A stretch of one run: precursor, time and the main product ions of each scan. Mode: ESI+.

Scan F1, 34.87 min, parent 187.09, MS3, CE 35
1. (69.962, 999)
2. (141.184, 82)

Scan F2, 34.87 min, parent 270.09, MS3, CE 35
1. (160.146, 23)
2. (171.085, 35)
3. (199.020, 999)
4. (218.864, 30)
5. (225.012, 310)

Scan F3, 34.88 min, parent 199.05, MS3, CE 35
1. (171.104, 999)

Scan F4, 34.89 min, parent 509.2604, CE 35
1. (213.106, 91)
2. (231.126, 263)
3. (233.201, 59)
4. (249.051, 285)
5. (261.105, 211)
6. (390.248, 616)
7. (491.264, 999)
8. (500.520, 20)

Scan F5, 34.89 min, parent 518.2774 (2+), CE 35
1. (426.322, 999)
2. (639.334, 31)
3. (851.549, 104)

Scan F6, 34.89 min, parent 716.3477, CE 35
1. (274.150, 23)
2. (314.220, 385)
3. (385.128, 53)
4. (403.206, 80)
5. (406.241, 29)
6. (424.141, 70)
7. (443.266, 36)
8. (452.116, 180)
9. (457.273, 45)
10. (470.386, 21)
11. (482.331, 24)
12. (500.216, 83)
13. (551.393, 32)
14. (553.350, 28)
15. (555.602, 71)
16. (563.326, 45)
17. (567.375, 35)
18. (571.247, 61)
19. (581.336, 256)
20. (585.693, 33)
21. (599.323, 999)
22. (662.305, 24)
23. (667.889, 36)
24. (670.032, 52)
25. (680.283, 115)
26. (697.817, 86)
27. (698.459, 378)

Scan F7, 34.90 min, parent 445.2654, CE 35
1. (155.012, 25)
2. (182.964, 43)
3. (199.036, 41)
4. (201.056, 901)
5. (217.137, 32)
6. (219.009, 999)
7. (227.059, 360)
8. (243.108, 25)
9. (260.217, 24)
10. (261.291, 52)
11. (298.099, 45)
12. (327.131, 32)
13. (328.194, 51)
14. (332.239, 69)
15. (356.160, 988)
16. (378.410, 36)
17. (395.257, 241)
18. (395.860, 43)
19. (398.837, 24)
20. (410.995, 34)
21. (426.460, 94)
22. (427.321, 278)
23. (428.170, 25)
24. (432.666, 29)
25. (436.333, 29)

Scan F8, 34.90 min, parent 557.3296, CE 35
1. (199.023, 73)
2. (256.071, 41)
3. (274.123, 999)
4. (275.156, 99)
5. (373.351, 97)
6. (482.324, 40)
7. (539.341, 62)
8. (540.371, 25)

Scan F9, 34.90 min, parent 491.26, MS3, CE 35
1. (211.356, 24)
2. (213.081, 999)
3. (231.112, 635)
4. (233.224, 261)
5. (261.093, 560)
6. (301.177, 34)
7. (344.246, 48)
8. (354.303, 51)
9. (362.152, 46)
10. (372.163, 182)
11. (390.153, 704)
12. (429.285, 47)
13. (447.258, 71)
14. (473.208, 391)

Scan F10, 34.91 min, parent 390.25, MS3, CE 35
1. (233.157, 407)
2. (259.231, 25)
3. (261.041, 999)
4. (277.249, 53)
5. (362.088, 71)
6. (372.305, 83)

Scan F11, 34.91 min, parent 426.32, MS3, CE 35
1. (156.088, 254)
2. (199.154, 190)
3. (227.103, 462)
4. (248.114, 33)
5. (249.128, 50)
6. (266.072, 75)
7. (267.158, 138)
8. (284.121, 54)
9. (294.188, 20)
10. (341.283, 23)
11. (356.241, 372)
12. (397.278, 265)
13. (403.293, 120)
14. (403.952, 65)
15. (408.507, 67)
16. (417.559, 999)
17. (418.496, 23)

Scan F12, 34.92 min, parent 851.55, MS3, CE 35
1. (248.045, 117)
2. (266.240, 40)
3. (267.065, 90)
4. (294.158, 43)
5. (356.172, 122)
6. (358.251, 58)
7. (397.306, 184)
8. (453.118, 43)
9. (455.514, 282)
10. (467.220, 72)
11. (496.318, 54)
12. (532.336, 53)
13. (540.197, 59)
14. (548.217, 55)
15. (568.353, 435)
16. (583.481, 108)
17. (589.703, 51)
18. (625.302, 154)
19. (651.383, 58)
20. (678.361, 321)
21. (696.486, 999)
22. (714.538, 190)
23. (754.338, 58)
24. (788.474, 50)
25. (789.501, 43)
26. (805.640, 115)
27. (815.522, 246)
28. (833.737, 590)

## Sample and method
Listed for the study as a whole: food metagenome, blank sample
Instrument: LTQ-FT (Thermo Fisher Scientific)
Run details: organism: food metagenome; food: Natto
Title: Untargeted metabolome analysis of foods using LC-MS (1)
